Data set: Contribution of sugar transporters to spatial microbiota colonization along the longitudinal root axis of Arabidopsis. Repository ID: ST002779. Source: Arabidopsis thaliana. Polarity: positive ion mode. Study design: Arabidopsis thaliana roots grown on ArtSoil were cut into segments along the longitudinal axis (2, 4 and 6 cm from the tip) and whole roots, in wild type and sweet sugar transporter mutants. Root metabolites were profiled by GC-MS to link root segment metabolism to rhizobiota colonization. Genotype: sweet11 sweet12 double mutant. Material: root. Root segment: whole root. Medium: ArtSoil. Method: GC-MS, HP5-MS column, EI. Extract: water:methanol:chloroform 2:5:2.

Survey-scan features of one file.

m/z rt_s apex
129.0 1528 5.7e3
385.2 1529 1.6e3
206.0 1549 1.6e3
503.1 1550 7.1e3
145.0 1550 1.8e3
403.0 1550 1.6e3
267.0 1550 5.9e3
342.0 1550 3.6e3
279.0 1550 2.2e3
339.0 1550 1.7e3
282.0 1551 9.7e3
369.1 1551 6.0e3
431.1 1551 5.9e3
504.1 1551 3.9e3
415.0 1551 3.7e3
295.1 1551 1.1e4
283.0 1551 6.5e3
343.0 1551 3.2e3
324.9 1551 2.3e3
341.0 1551 9.7e3
401.0 1551 3.0e3
416.0 1551 2.0e3
358.0 1551 1.9e3
505.1 1551 2.4e3
371.1 1552 1.6e3
316.2 1556 7.2e3
156.0 1556 1.7e3
175.1 1557 3.6e3
206.0 1577 1.6e3
161.0 1584 1.6e3
204.1 1584 9.2e3
361.1 1585 2.5e3
397.4 1586 3.6e3
398.4 1586 1.8e3
206.0 1587 1.8e3
206.0 1592 1.5e3
219.0 1594 2.7e3
156.0 1595 1.7e3
206.0 1598 1.6e3
183.1 1601 1.9e3
